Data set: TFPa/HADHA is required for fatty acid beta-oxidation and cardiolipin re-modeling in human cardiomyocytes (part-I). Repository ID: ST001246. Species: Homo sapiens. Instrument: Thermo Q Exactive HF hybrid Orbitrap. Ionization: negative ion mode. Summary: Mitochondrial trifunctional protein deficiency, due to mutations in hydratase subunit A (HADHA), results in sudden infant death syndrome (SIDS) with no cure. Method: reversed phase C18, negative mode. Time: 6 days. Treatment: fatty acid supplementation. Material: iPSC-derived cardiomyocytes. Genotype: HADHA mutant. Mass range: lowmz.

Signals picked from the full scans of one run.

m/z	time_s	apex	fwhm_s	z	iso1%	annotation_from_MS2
772.551	318	1.3e6	4	1	52
774.545	319	4.6e6	8	1	47
792.577	320	2.2e7	4	1	44
473.400	320	1.5e7	3	1	33	C31H53O3-
778.561	320	5.8e6	4	1	49
519.406	320	1.9e6	2	1	35	C32H55O5-
381.374	320	1.9e6	3	1	30
868.608	320	1.6e6	7	1	53	PC 38:4, C46H84NO8P [M+CH3COO]-
840.577	321	1.3e7	5	1	52
581.527	322	1.3e6	4	1	45	C35H69N2O4-
698.514	322	7.0e6	4	1	44	C39H74NO7P [M-H]-
751.547	323	2.7e6	4	1	23
724.530	324	1.7e7	3	1	45	C41H76NO7P [M-H]-
790.540	324	7.6e6	3	1	52	C45H78NO8P [M-H]-
776.555	324	1.2e6	4	1	32
818.593	325	7.8e7	4	1	49
740.525	325	1.5e7	2	1	46	PE 36:3, C41H76NO8P [M-H]-
804.577	325	1.3e7	5	1	47
158.974	325	2.4e6	6	-	-
736.530	325	3.7e6	4	1	41
868.608	328	3.5e6	4	1	55	PC 38:4, C46H84NO8P [M+CH3COO]-
792.553	328	2.1e6	6	1	56	PE 40:5, C45H80NO8P [M-H]-
844.608	328	1.7e7	4	1	53	PC 36:2, C44H84NO8P [M+CH3COO]-
766.540	328	1.2e7	4	1	48
596.526	329	2.3e7	3	1	41	Cer 34:1;O2, C34H67NO3 [M+CH3COO]-
582.511	329	1.3e7	3	1	40	C35H68NO5-
830.593	329	4.5e6	4	1	52	PC 36:2, C44H84NO8P [M+HCOO]-
572.482	329	3.0e6	3	1	33
536.504	329	1.7e6	3	1	44
599.501	329	1.8e6	4	1	41
716.525	331	1.3e7	4	1	43	PE 34:1, C39H76NO8P [M-H]-
158.974	331	2.4e6	4	-	-
100.932	331	1.5e6	5	-	-
736.530	333	1.9e6	3	1	40
165.040	333	1.6e6	3	-	-
313.078	333	1.2e6	3	1	18
239.059	333	1.1e6	4	-	-
766.540	334	3.6e7	4	1	48
622.542	335	1.9e6	4	1	39
608.527	335	1.2e6	4	1	39	C37H70NO5-
743.544	335	6.2e6	5	-	-
158.974	335	3.7e6	9	-	-
792.556	335	2.8e6	5	-	-	PE 40:5, C45H80NO8P [M-H]-
100.932	335	2.6e6	8	-	-
134.893	335	1.2e6	6	-	-
744.547	337	1.6e6	5	-	-
793.559	337	1.3e6	5	-	-
742.540	337	1.4e7	6	-	-
491.360	337	2.9e6	54	1	37
816.577	338	1.1e6	9	1	60	PS 38:1, C44H84NO10P [M-H]-
802.598	340	2.1e6	5	1	44
774.545	340	1.5e6	4	1	61
535.521	342	1.7e6	4	1	31	C34H67N2O2-
595.542	343	4.6e7	4	1	40	C36H71N2O4-
581.527	343	3.6e7	4	1	39	C35H69N2O4-
750.545	343	1.7e7	7	1	47
724.530	343	9.1e6	5	1	45
598.517	343	5.3e6	4	1	36
571.498	343	3.4e6	4	1	36
695.504	343	2.8e6	4	1	53
778.599	343	1.8e6	4	1	50	C40H82NO7P [M+CH3COO]-
395.389	343	6.2e6	4	1	28
870.624	343	3.1e6	4	1	51	PC 38:3, C46H86NO8P [M+CH3COO]-
100.932	343	2.1e6	3	-	-
776.561	344	2.8e6	5	1	49	C45H80NO7P [M-H]-
804.614	346	2.9e6	5	1	55
790.597	346	1.2e6	5	1	47
674.514	347	2.9e6	4	1	43	C37H74NO7P [M-H]-
158.974	347	2.9e6	6	-	-
100.932	347	2.1e6	2	-	-
610.542	350	2.1e7	4	1	39	Cer 35:1;O2, C35H69NO3 [M+CH3COO]-
596.526	350	2.1e7	4	1	40	C36H70NO5-
586.498	350	3.7e6	5	1	41
710.504	350	2.4e6	4	1	53
550.520	350	1.6e6	5	1	36
613.516	350	5.4e6	5	1	38
700.529	350	2.2e7	5	1	44	C39H76NO7P [M-H]-
158.974	351	5.4e6	8	1	3
100.932	351	4.2e6	6	-	-
134.893	351	1.4e6	5	-	-
750.545	352	7.4e7	3	1	48	C43H78NO7P [M-H]-
776.561	352	7.8e6	5	-	-	C45H80NO7P [M-H]-
768.556	352	5.3e6	5	1	46	PE 38:3, C43H80NO8P [M-H]-
777.564	354	3.7e6	4	1	29
726.545	354	1.2e7	6	1	47	C41H78NO7P [M-H]-
870.624	354	1.8e6	4	1	62	PC 38:3, C46H86NO8P [M+CH3COO]-
817.646	355	2.4e6	4	1	50	C43H87N2O6P [M+CH3COO]-
794.572	356	3.1e6	5	1	45	PE 40:4, C45H82NO8P [M-H]-
609.558	356	1.9e6	5	1	34	C37H73N2O4-
595.543	356	1.8e6	4	1	37	C36H71N2O4-
820.609	357	4.1e6	4	1	46	PC 34:0, C42H84NO8P [M+CH3COO]-
806.593	357	1.6e6	4	1	45
768.556	362	3.0e7	4	1	46	PE 38:3, C43H80NO8P [M-H]-
846.624	362	1.5e7	5	1	50	PC 36:1, C44H86NO8P [M+CH3COO]-
832.609	362	4.9e6	6	1	50
595.543	362	3.9e6	4	1	39	C36H71N2O4-
609.558	363	6.6e6	3	1	41	C37H73N2O4-
239.059	364	1.4e6	4	-	-
100.932	364	1.6e6	6	-	-
100.932	365	2.2e6	1	-	-
158.974	366	3.9e6	5	-	-
718.540	366	9.0e6	4	1	43	PE 34:0, C39H78NO8P [M-H]-
409.405	366	1.5e6	4	1	29
100.932	368	3.0e6	4	-	-
600.513	369	2.7e6	5	1	38
724.520	369	1.5e6	5	1	51
752.561	369	1.4e7	5	1	48	C43H80NO7P [M-H]-
624.558	369	1.4e7	4	1	42	C36H71NO3 [M+CH3COO]-
610.542	369	1.3e7	4	1	41	C37H72NO5-
627.533	369	3.1e6	6	1	44
744.556	371	2.2e7	5	1	46
754.567	371	1.8e6	5	-	-
770.571	372	2.0e6	6	1	47	PE 38:2, C43H82NO8P [M-H]-
449.313	372	1.3e6	54	-	-
594.547	372	1.2e6	4	1	42
100.932	374	4.4e6	5	-	-
158.974	376	6.3e6	13	-	-
100.932	376	4.0e6	4	-	-
752.561	380	1.1e7	4	1	48	C43H80NO7P [M-H]-
778.577	380	7.7e6	4	1	49	C45H82NO7P [M-H]-
609.558	383	5.4e7	5	1	42	C37H73N2O4-
623.574	383	4.7e7	4	1	42	C38H75N2O4-
626.548	383	1.2e7	5	1	39
599.530	383	1.1e7	4	1	38
723.536	383	7.1e6	5	1	52
563.552	383	4.1e6	5	1	39	C36H71N2O2-
702.545	386	4.1e6	4	1	40	C39H78NO7P [M-H]-
728.561	388	1.2e7	6	1	46	C41H79NO7P-
100.932	388	4.3e6	8	-	-
423.421	389	5.1e6	4	1	28
796.587	390	6.3e6	5	1	50	PE 40:3, C45H84NO8P [M-H]-
871.692	393	1.1e7	5	1	54	C49H96N2O8P-
857.677	393	4.7e6	5	1	51	SM 42:2;O2, C47H93N2O6P [M+HCOO]-
754.577	393	2.2e6	7	1	52	C43H82NO7P [M-H]-
239.059	393	1.1e6	4	-	-
845.677	395	4.1e6	5	1	53
831.661	395	2.0e6	5	1	47
529.463	398	2.4e7	4	1	37
623.574	398	1.5e6	5	-	-	C38H75N2O4-
637.589	398	1.4e6	5	1	48	C39H77N2O4-
100.932	401	5.0e6	5	-	-
141.016	403	4.8e6	3	-	-
640.564	404	1.6e6	5	1	38
737.552	404	1.4e6	5	1	50
613.545	404	1.2e6	4	1	45
623.574	404	2.7e6	4	1	42	C38H75N2O4-
637.590	404	2.4e6	4	1	43	C39H77N2O4-
127.000	405	1.4e6	9	-	-
158.974	405	9.5e6	12	-	-
100.932	405	6.1e6	12	-	-
653.537	405	4.5e6	4	1	43
703.553	405	3.7e6	4	1	49
689.537	405	2.1e6	5	1	44
639.521	405	1.7e6	5	1	40
115.919	405	1.5e6	8	-	-
772.587	405	1.4e6	5	1	47	PE 38:1, C43H84NO8P [M-H]-
780.593	408	7.7e6	5	1	53	C45H84NO7P [M-H]-
638.573	410	2.1e6	4	1	43
679.553	410	1.5e6	5	1	48
652.589	410	2.0e6	4	1	46
655.564	410	1.9e6	4	1	45
158.975	411	8.5e6	5	-	-
628.545	411	1.7e6	4	1	47
115.919	411	1.6e6	9	-	-
437.436	412	1.1e6	5	1	36
127.000	413	1.3e6	7	-	-
100.932	415	5.3e6	4	-	-
680.578	415	1.9e6	4	1	60
707.596	415	1.7e6	4	1	45
704.621	415	1.6e6	4	1	49
690.605	415	1.2e6	4	1	51	C43H80NO5-
158.975	419	8.1e6	8	-	-
100.932	420	6.3e6	6	-	-
115.919	420	1.4e6	5	-	-
116.927	420	1.2e6	9	-	-
127.000	422	1.4e6	9	-	-
654.580	423	9.3e6	6	1	45
751.567	423	7.0e6	6	1	56
637.589	424	2.4e7	5	1	44	C39H77N2O4-
651.605	424	2.3e7	5	1	47	C40H79N2O4-
627.561	424	9.1e6	6	1	42
591.584	424	2.5e6	5	1	45	C38H75N2O2-
753.572	425	1.2e6	6	1	21
127.000	425	1.7e6	8	1	6
100.932	426	4.9e6	3	-	-
756.592	426	1.9e6	6	1	54
100.932	428	5.5e6	2	-	-
115.919	428	1.4e6	7	-	-
158.974	430	8.7e6	8	-	-
100.932	430	5.3e6	2	-	-
158.974	431	7.8e6	4	-	-
100.932	431	5.1e6	3	-	-
873.708	434	4.2e6	4	1	56
451.452	434	4.1e6	4	1	29
859.692	434	2.3e6	4	1	58	SM 42:1;O2, C47H95N2O6P [M+HCOO]-
491.360	434	1.6e6	7	-	-
705.569	435	1.7e6	4	1	49
100.932	438	5.3e6	6	-	-
115.919	439	1.5e6	7	-	-
158.975	442	9.8e6	12	-	-
115.920	442	1.5e6	3	-	-
146.965	442	1.2e6	10	-	-
116.927	442	1.1e6	13	-	-
100.932	444	6.0e6	6	-	-
115.919	444	1.5e6	1	-	-
100.932	445	6.5e6	4	-	-
681.568	445	1.2e6	5	-	-
115.919	446	1.5e6	2	-	-
706.637	447	1.6e7	4	1	51
692.621	447	1.3e7	4	1	49	C43H82NO5-
682.592	447	1.1e7	4	1	54
709.611	447	8.3e6	5	1	46
806.598	447	4.1e6	5	1	65
646.614	447	1.4e6	4	1	44	C42H80NO3-
680.621	450	3.5e6	5	1	47	C40H79NO3 [M+CH3COO]-
666.605	450	2.7e6	5	1	41	C41H80NO5-
127.000	451	2.1e6	22	-	-
656.576	451	2.5e6	5	1	42
100.932	452	5.9e6	5	-	-
127.000	454	1.7e6	4	-	-
146.965	456	1.3e6	9	-	-
100.932	456	6.6e6	4	-	-
115.920	456	1.6e6	5	-	-
116.927	458	1.2e6	3	-	-
100.932	459	6.0e6	2	-	-
158.975	461	1.1e7	12	-	-
146.965	461	1.3e6	18	-	-
100.932	461	6.8e6	2	-	-
116.927	461	1.2e6	3	-	-
159.975	461	1.2e6	27	-	-
100.932	464	6.8e6	6	-	-
115.920	464	1.7e6	11	-	-
159.975	464	1.2e6	13	-	-
158.975	466	1.1e7	10	1	3
116.927	468	1.2e6	9	-	-
100.932	470	6.2e6	3	-	-
115.920	474	1.6e6	4	-	-
100.932	477	6.1e6	6	-	-
479.484	477	1.6e6	5	-	-
158.975	479	1.0e7	14	-	-
146.965	479	1.2e6	7	-	-
367.244	480	1.8e6	36	-	-
127.000	481	2.4e6	32	-	-
116.927	482	1.1e6	18	-	-
100.932	483	6.6e6	7	-	-
115.919	483	1.6e6	15	-	-
684.607	487	1.6e6	5	1	52
708.652	488	5.2e6	4	1	48	Cer 42:1;O2, C42H83NO3 [M+CH3COO]-
694.636	488	4.6e6	4	1	51	C43H84NO5-
711.627	488	1.3e6	5	1	52
710.472	489	1.5e6	5	2	86
127.000	493	1.6e6	1	-	-
723.480	494	6.8e6	5	2	95
505.375	494	4.3e6	9	1	36
463.328	494	2.3e6	7	1	31
358.151	494	1.3e6	12	1	23
492.362	494	1.2e6	15	-	-
134.894	498	1.8e6	4	-	-
100.932	504	6.4e6	9	-	-
127.000	504	2.6e6	19	-	-
100.932	505	6.6e6	2	-	-
115.920	505	1.8e6	10	-	-
116.927	505	1.1e6	4	-	-
134.894	510	1.9e6	3	-	-
724.488	515	4.0e6	6	2	91
491.360	515	3.7e6	12	1	34
449.313	515	1.9e6	13	-	-
506.378	515	1.5e6	12	1	21
344.136	515	1.2e6	13	1	20
134.894	518	1.5e6	4	-	-
100.932	519	6.5e6	9	-	-
100.932	521	6.7e6	2	-	-
115.920	525	1.8e6	19	-	-
100.932	525	7.3e6	7	-	-
863.694	529	1.6e6	4	1	70
725.496	533	1.3e6	6	2	94
134.894	534	1.4e6	7	-	-
100.932	536	6.0e6	4	-	-
116.927	537	1.3e6	8	-	-
115.920	539	1.7e6	5	-	-
158.975	539	1.1e7	28	-	-
159.975	539	1.3e6	32	-	-
100.932	541	6.5e6	2	-	-
100.932	546	7.4e6	3	-	-
146.965	546	1.2e6	25	-	-
158.975	547	1.4e7	9	-	-
100.932	550	7.9e6	7	-	-
116.927	550	1.3e6	3	-	-
158.975	554	1.4e7	14	-	-
115.920	554	2.0e6	11	-	-
112.984	556	1.2e6	8	-	-
100.932	557	7.9e6	5	-	-
115.920	557	2.2e6	7	-	-
100.932	562	7.5e6	3	-	-
112.984	563	1.1e6	6	-	-
100.932	563	6.9e6	2	-	-
100.932	565	8.0e6	4	-	-
116.927	565	1.3e6	13	-	-
158.975	566	1.3e7	6	-	-
112.984	572	1.2e6	7	-	-
158.975	574	1.2e7	7	-	-
100.932	574	8.0e6	5	-	-
217.003	574	1.1e6	287	-	-
116.927	582	1.2e6	7	-	-
100.932	585	7.5e6	7	-	-
112.984	585	1.2e6	3	-	-
112.984	588	1.2e6	3	-	-
158.975	590	1.3e7	14	-	-
115.920	590	2.0e6	5	-	-
101.933	592	1.1e6	5	-	-
159.975	592	1.6e6	52	-	-
100.932	594	8.3e6	5	-	-
101.933	594	1.1e6	4	-	-
116.927	595	1.1e6	6	-	-
100.932	602	8.1e6	3	-	-
112.984	602	1.4e6	16	-	-
158.975	603	1.5e7	29	-	-
100.932	603	8.3e6	2	-	-
115.920	603	2.1e6	14	-	-
101.933	603	1.2e6	11	-	-
116.927	603	1.1e6	10	-	-
100.932	608	8.3e6	4	-	-
100.932	609	8.1e6	4	-	-
115.920	609	2.1e6	7	-	-
112.984	609	1.3e6	4	-	-
146.965	613	1.5e6	54	-	-
100.932	614	6.9e6	3	-	-
100.932	617	7.6e6	3	-	-
115.920	617	1.8e6	4	-	-
112.984	619	1.5e6	7	-	-
100.932	619	7.6e6	2	-	-
146.965	619	2.8e6	2	-	-
112.984	620	1.5e6	4	-	-
100.932	622	6.6e6	4	-	-
158.975	626	1.2e7	5	-	-
112.984	626	1.4e6	5	-	-
115.919	627	2.1e6	3	-	-
100.932	628	8.5e6	5	-	-
115.920	628	2.0e6	2	-	-
112.984	630	1.4e6	3	-	-
112.984	635	1.3e6	6	-	-
100.932	636	8.8e6	3	-	-
115.920	639	1.5e6	5	-	-
463.328	641	3.2e6	20	-	-
506.378	641	2.0e6	30	1	25
112.984	643	1.9e6	15	-	-
115.920	646	1.6e6	4	-	-
100.932	648	7.7e6	5	-	-
100.932	649	7.5e6	2	-	-
100.932	651	7.7e6	3	-	-
146.965	651	2.7e6	14	-	-
100.932	655	8.9e6	3	-	-
101.933	656	1.2e6	25	-	-
100.932	660	9.4e6	8	-	-
115.920	660	2.2e6	16	-	-
505.376	663	5.8e6	17	-	-
146.965	664	2.9e6	5	-	-
112.984	665	1.6e6	15	1	3
115.920	668	2.1e6	6	-	-
158.975	672	1.5e7	32	1	3
100.932	672	9.9e6	6	-	-
146.965	672	2.5e6	9	-	-
115.920	672	2.3e6	5	-	-
243.953	672	1.3e6	10	-	-
100.932	674	1.0e7	2	-	-
378.276	674	4.0e6	132	-	-
491.360	674	3.0e6	35	-	-
112.984	675	1.4e6	11	1	2
100.932	677	1.1e7	5	-	-
159.975	681	1.8e6	48	-	-
158.975	683	1.5e7	14	-	-
116.927	683	1.3e6	29	-	-
100.932	684	1.1e7	6	-	-
367.244	684	3.1e6	25	-	-
115.920	684	2.6e6	18	-	-
101.933	684	1.5e6	24	-	-
449.313	686	1.6e6	97	-	-
100.932	690	1.0e7	4	-	-
158.975	690	1.4e7	4	-	-
112.984	692	2.0e6	12	-	-
127.000	694	6.4e6	27	1	4
391.289	694	3.4e7	56	1	26
377.273	694	1.7e7	132	-	-
244.065	694	5.0e6	7	1	9
230.049	694	2.9e6	7	1	7
358.151	694	1.4e6	21	-	-
184.043	695	2.5e6	7	1	8
112.984	696	2.1e6	8	-	-
100.932	700	1.1e7	6	-	-
101.933	701	1.4e6	5	-	-
116.927	701	1.1e6	6	-	-
112.985	702	1.3e6	3	-	-
115.920	704	2.7e6	7	-	-
101.932	704	1.3e6	3	-	-
491.360	705	2.3e6	26	-	-
101.933	706	1.2e6	2	-	-
116.927	708	1.3e6	7	-	-
159.975	713	2.2e6	17	-	-
101.932	717	1.8e6	2	-	-
100.932	719	1.4e7	17	-	-
